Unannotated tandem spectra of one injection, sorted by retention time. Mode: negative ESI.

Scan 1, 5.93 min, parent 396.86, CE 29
-----
	129.95:10
	255.24:51
	269.45:5
	287.18:4
	335.51:4
	338.26:6
	351.23:36
	352.34:13
	353.40:5
	365.53:12
	366.26:100
	367.31:47
	368.17:7
	369.11:4
	377.57:8
	379.50:6
	381.52:11
	382.54:5
-----

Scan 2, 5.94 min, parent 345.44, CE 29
-----
	313.32:100
	314.26:23
	331.24:29
	332.35:9
-----

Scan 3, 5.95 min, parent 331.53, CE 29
-----
	313.27:100
	314.24:23
	331.28:28
-----

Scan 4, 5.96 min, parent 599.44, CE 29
-----
	523.56:6
	541.49:100
	563.37:3
	581.41:83
-----

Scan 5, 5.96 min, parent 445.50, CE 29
-----
	190.91:13
	295.26:5
	313.27:100
	314.37:20
	331.38:19
	332.34:5
	415.40:39
	416.42:13
	427.34:13
	428.44:5
-----

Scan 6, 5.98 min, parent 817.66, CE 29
-----
	537.42:100
	538.50:17
	559.35:7
	560.70:7
	561.31:51
	562.33:14
-----

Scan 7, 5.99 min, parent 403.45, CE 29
-----
	148.87:12
	313.28:72
	314.35:15
	331.37:18
	332.32:4
	387.26:100
	388.27:31
-----

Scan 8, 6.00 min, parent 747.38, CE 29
-----
	249.11:16
	251.24:46
	277.09:100
	278.10:5
	279.19:10
	487.25:5
	508.35:4
	509.31:5
	513.20:9
	655.61:3
-----

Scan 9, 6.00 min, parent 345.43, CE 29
-----
	313.27:100
	314.29:23
	331.31:30
	332.42:8
-----

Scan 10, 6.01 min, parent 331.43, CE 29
-----
	313.32:100
	314.27:24
	331.38:27
-----

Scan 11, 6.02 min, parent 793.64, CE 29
-----
	224.89:5
	537.33:100
	538.34:23
	555.39:3
	701.01:7
	701.76:11
	702.66:4
-----

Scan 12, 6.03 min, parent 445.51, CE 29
-----
	191.08:12
	295.33:5
	313.35:100
	314.28:19
	331.25:21
	332.33:5
	415.36:41
	416.37:14
	427.47:13
	428.59:5
-----

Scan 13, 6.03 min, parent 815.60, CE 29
-----
	537.44:100
	538.44:20
	559.34:75
	560.28:18
-----

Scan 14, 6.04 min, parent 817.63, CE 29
-----
	537.34:100
	538.34:32
	539.33:10
	559.42:62
	560.43:25
	561.43:27
	562.41:7
	815.64:12
-----

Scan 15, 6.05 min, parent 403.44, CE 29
-----
	148.77:11
	313.23:73
	314.35:17
	331.22:17
	332.27:5
	387.32:100
	388.37:32
-----

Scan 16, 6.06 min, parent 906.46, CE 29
-----
	277.28:19
	379.24:70
	397.11:17
	483.54:18
	526.23:22
	540.69:36
	541.37:77
	613.44:92
	628.32:54
	629.12:71
	647.48:31
	648.64:36
	657.17:100
	675.59:16
	772.92:19
	773.79:31
	886.25:19
	889.96:17
-----

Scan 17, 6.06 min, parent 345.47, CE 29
-----
	313.35:100
	314.33:19
	331.32:28
	332.22:7
-----

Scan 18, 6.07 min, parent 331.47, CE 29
-----
	313.32:100
	314.27:22
	331.32:26
-----

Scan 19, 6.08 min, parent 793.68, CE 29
-----
	224.93:5
	537.38:100
	538.38:24
	555.41:3
	700.92:5
	701.77:16
	702.73:5
-----

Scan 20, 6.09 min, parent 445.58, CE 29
-----
	190.89:12
	295.28:5
	313.35:100
	314.34:20
	331.32:20
	332.48:5
	415.46:40
	416.44:14
	427.37:15
	428.37:5
-----

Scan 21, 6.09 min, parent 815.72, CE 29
-----
	537.35:76
	538.41:16
	559.40:100
	560.40:25
-----

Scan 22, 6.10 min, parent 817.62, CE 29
-----
	537.47:69
	538.45:20
	539.44:7
	559.30:100
	560.33:30
	561.31:14
	815.68:14
-----

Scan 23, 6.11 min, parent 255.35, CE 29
-----
	190.93:1
	195.03:1
	211.19:1
	225.22:1
	227.06:1
	234.19:1
	236.12:2
	237.21:10
	238.22:4
	255.23:100
-----

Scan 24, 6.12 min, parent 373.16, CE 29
-----
	341.29:100
	342.31:25
	354.09:6
	355.14:6
	356.26:4
	359.35:33
	360.40:7
	373.39:6
-----

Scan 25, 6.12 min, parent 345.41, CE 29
-----
	313.26:100
	314.31:22
	331.39:29
	332.44:8
-----

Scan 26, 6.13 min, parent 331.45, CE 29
-----
	313.37:100
	314.33:20
	331.33:27
-----

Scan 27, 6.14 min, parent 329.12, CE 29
-----
	285.30:4
	293.17:9
	296.23:6
	297.24:5
	311.22:100
	312.28:34
	329.38:10
-----

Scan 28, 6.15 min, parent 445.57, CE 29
-----
	161.89:4
	177.04:10
	191.01:13
	295.26:6
	313.20:100
	314.31:24
	331.25:22
	332.23:5
	415.37:41
	416.40:15
	427.38:14
	428.43:6
-----

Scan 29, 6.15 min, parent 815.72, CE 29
-----
	537.33:54
	538.32:11
	559.36:100
	560.31:25
-----

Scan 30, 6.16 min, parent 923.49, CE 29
-----
	468.23:12
	469.34:4
	483.26:24
	484.30:6
	526.34:4
	541.28:42
	597.25:7
	613.37:8
	614.31:11
	615.38:4
	891.55:16
	893.67:100
	894.70:44
-----

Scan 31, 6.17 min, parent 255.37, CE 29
-----
	194.05:1
	197.21:1
	209.05:1
	210.18:1
	210.99:5
	222.97:1
	225.98:1
	237.08:14
	238.10:3
	239.27:1
	255.24:100
-----

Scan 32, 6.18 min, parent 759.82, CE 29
-----
	627.67:100
	628.67:42
-----

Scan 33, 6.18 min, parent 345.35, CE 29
-----
	313.36:100
	314.35:20
	331.25:28
	332.30:8
-----

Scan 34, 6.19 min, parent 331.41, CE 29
-----
	313.32:100
	314.23:24
	331.22:27
-----

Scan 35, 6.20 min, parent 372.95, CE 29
-----
	331.27:6
	341.37:100
	342.41:10
	354.45:4
	355.43:9
	356.49:3
	359.32:31
	360.30:5
	373.25:5
-----

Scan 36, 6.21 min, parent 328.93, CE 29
-----
	255.28:6
	294.66:3
	296.11:4
	297.22:6
	298.49:3
	311.23:100
	312.25:17
-----

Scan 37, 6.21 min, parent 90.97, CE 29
-----
	71.00:2
	88.90:2
	90.81:100
-----

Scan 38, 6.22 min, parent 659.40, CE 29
-----
	255.13:100
	627.65:5
-----

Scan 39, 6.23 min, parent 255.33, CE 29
-----
	237.08:10
	238.17:2
	255.13:100
-----

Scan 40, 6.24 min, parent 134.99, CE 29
-----
	90.75:100
	116.95:3
	134.95:17
-----

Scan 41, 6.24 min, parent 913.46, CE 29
-----
	255.30:4
	277.23:24
	287.23:5
	305.18:5
	361.14:5
	379.12:96
	397.21:56
	415.17:7
	543.30:8
	565.36:3
	633.25:4
	635.24:92
	653.34:33
	657.13:100
	675.22:37
	893.48:5
-----

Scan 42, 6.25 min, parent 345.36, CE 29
-----
	313.21:100
	314.27:24
	331.33:30
	332.34:8
-----

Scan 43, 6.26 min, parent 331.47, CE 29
-----
	313.28:100
	314.26:21
	331.26:25
-----

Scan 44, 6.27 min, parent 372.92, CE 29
-----
	224.14:5
	246.10:4
	255.34:7
	298.32:6
	299.11:5
	310.75:7
	311.53:4
	331.71:5
	340.64:6
	341.39:100
	342.36:14
	345.35:4
	354.67:6
	355.36:11
	356.04:8
	358.31:6
	359.25:29
	373.27:9
-----

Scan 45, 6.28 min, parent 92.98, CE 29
-----
	61.91:1
	89.89:1
	92.80:100
-----

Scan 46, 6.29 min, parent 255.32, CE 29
-----
	92.88:1
	133.89:1
	150.97:1
	171.08:1
	180.14:1
	211.15:2
	211.95:1
	222.07:1
	222.98:1
	234.38:2
	235.69:1
	237.21:13
	238.12:4
	255.23:100
-----

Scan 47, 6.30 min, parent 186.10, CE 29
-----
	90.78:22
	91.86:27
	92.91:23
	115.74:8
	116.93:13
	121.96:18
	122.83:10
	123.96:40
	124.99:25
	141.01:9
	145.86:14
	146.80:45
	147.88:46
	148.94:12
	154.05:8
	165.74:31
	166.91:100
	167.97:44
-----

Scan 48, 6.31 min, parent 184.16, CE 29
-----
	88.80:32
	90.75:12
	91.74:13
	92.87:14
	114.81:11
	115.82:12
	120.91:27
	131.73:11
	132.88:18
	139.01:14
	139.98:17
	140.92:14
	144.89:13
	145.85:23
	146.83:19
	154.02:12
	164.92:44
	165.86:100
-----

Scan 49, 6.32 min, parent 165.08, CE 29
-----
	73.84:29
	74.79:20
	83.80:14
	86.72:16
	92.86:38
	99.85:18
	100.84:34
	101.79:26
	120.86:81
	121.87:13
	131.76:15
	132.96:49
	133.90:15
	135.94:34
	136.88:100
	146.83:27
	148.92:81
	164.90:36
-----

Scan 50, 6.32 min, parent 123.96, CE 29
-----
	59.62:7
	60.86:6
	61.73:73
	79.15:17
	79.86:28
	90.58:7
	91.72:12
	92.90:7
	94.94:3
	96.66:4
	103.85:21
	104.85:58
	105.80:12
	108.93:2
	123.83:100
-----

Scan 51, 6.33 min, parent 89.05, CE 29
-----
	70.89:1
	88.81:100
-----

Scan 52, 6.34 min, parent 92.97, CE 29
-----
	73.00:1
	92.76:100
-----

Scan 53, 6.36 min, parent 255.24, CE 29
-----
	88.91:3
	114.98:4
	164.93:3
	172.19:3
	193.68:4
	194.50:6
	198.81:3
	209.81:9
	211.01:11
	211.97:5
	222.20:4
	224.66:2
	227.86:3
	235.91:3
	237.19:36
	238.16:6
	241.90:3
	255.40:100
-----

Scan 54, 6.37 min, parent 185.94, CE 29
-----
	89.85:13
	90.78:30
	91.80:35
	92.87:36
	115.91:25
	121.89:19
	122.95:14
	123.89:42
	124.85:26
	134.92:12
	140.85:24
	146.02:22
	146.92:50
	147.91:50
	154.85:17
	165.93:68
	166.88:100
	168.02:48
-----

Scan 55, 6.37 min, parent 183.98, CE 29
-----
	88.71:45
	89.80:14
	92.89:17
	114.88:13
	115.90:12
	120.01:14
	120.80:19
	122.84:11
	123.81:12
	131.95:11
	132.87:30
	138.85:22
	139.84:13
	140.89:24
	145.90:29
	147.02:23
	164.97:58
	166.02:100
-----

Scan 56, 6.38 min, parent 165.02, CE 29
-----
	73.75:19
	74.88:19
	86.74:10
	92.89:21
	100.87:22
	101.84:30
	102.89:9
	117.84:10
	118.77:8
	120.86:43
	131.88:9
	132.88:35
	133.97:12
	135.86:23
	136.80:100
	147.04:16
	148.77:42
	164.84:25
-----

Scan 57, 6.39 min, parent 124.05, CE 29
-----
	59.68:8
	60.94:12
	61.70:100
	79.61:82
	90.67:8
	91.72:10
	92.81:10
	95.85:3
	96.88:8
	103.78:27
	104.73:57
	105.94:11
	107.65:4
	109.90:3
	123.77:86
-----

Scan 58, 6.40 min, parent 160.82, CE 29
-----
	58.81:14
	70.80:6
	72.87:23
	82.74:8
	84.89:9
	86.83:5
	88.81:25
	96.83:17
	98.86:9
	100.73:31
	112.83:16
	114.82:15
	116.72:100
	128.75:6
	130.77:94
	132.78:65
	142.96:21
	160.98:20
-----

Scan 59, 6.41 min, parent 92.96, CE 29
-----
	90.90:1
	92.80:100
-----

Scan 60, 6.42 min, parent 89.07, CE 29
-----
	87.96:16
	88.83:100
-----

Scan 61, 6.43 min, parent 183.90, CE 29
-----
	88.97:54
	89.81:16
	91.86:26
	114.88:21
	120.88:41
	122.96:20
	132.84:27
	134.00:22
	135.01:16
	138.88:24
	140.04:29
	145.88:51
	146.90:55
	147.98:21
	154.75:46
	164.01:23
	164.94:94
	166.04:100
-----

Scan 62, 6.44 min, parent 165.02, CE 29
-----
	60.85:11
	73.75:27
	74.87:23
	92.90:19
	100.72:17
	101.78:57
	102.86:16
	120.87:49
	131.82:14
	132.85:37
	133.84:11
	135.94:33
	136.86:100
	137.94:10
	146.21:10
	146.87:18
	148.88:54
	164.86:19
-----

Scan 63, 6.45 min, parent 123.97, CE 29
-----
	59.75:10
	61.73:87
	79.50:100
	90.63:4
	91.77:15
	92.84:21
	103.91:28
	104.86:56
	105.86:8
	123.76:92
-----

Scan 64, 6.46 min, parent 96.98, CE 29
-----
	52.71:3
	96.80:100
-----

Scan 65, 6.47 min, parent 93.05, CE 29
-----
	72.94:1
	92.73:100
-----

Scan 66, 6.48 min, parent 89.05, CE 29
-----
	87.71:9
	88.73:100
-----

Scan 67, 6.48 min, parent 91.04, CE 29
-----
	60.06:1
	75.89:1
	77.00:1
	88.79:1
	90.76:100
-----

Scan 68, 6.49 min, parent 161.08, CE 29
-----
	58.82:14
	70.60:7
	72.77:30
	80.82:7
	86.76:8
	88.78:18
	96.86:14
	98.82:19
	100.78:51
	102.67:7
	112.93:13
	114.96:10
	116.70:100
	130.30:14
	130.92:94
	132.84:71
	142.84:32
	160.96:31
-----

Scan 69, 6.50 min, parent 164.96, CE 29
-----
	60.85:17
	73.86:20
	74.79:23
	86.76:12
	92.89:15
	100.87:19
	101.80:62
	102.80:15
	117.90:14
	120.90:44
	131.74:13
	132.81:43
	135.73:25
	136.82:100
	146.87:34
	148.63:63
	149.85:13
	164.90:22
-----

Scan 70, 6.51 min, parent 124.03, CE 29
-----
	59.77:5
	61.63:100
	79.11:29
	79.76:66
	90.82:3
	91.86:12
	92.95:6
	94.43:3
	96.54:6
	104.01:18
	104.80:43
	105.96:4
	123.85:76
-----

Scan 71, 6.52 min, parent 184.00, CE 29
-----
	88.85:65
	89.78:16
	91.84:15
	122.72:25
	123.93:21
	132.90:28
	133.98:16
	138.97:48
	140.06:34
	140.93:27
	145.93:39
	146.92:28
	148.02:18
	154.00:19
	163.96:15
	164.95:90
	166.07:100
	167.04:17
-----

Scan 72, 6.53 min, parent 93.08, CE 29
-----
	91.67:5
	92.73:100
-----

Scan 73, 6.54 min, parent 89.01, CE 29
-----
	87.80:11
	88.76:100
-----

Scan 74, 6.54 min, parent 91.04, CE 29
-----
	71.90:1
	88.80:1
	90.79:100
-----

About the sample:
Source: Nicotiana tabacum
Run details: strain: White Burley; material: leaf; method: LC-MS negative ion mode, Thermo LTQ
Study: M-CMV infected Nicotiana tabacum
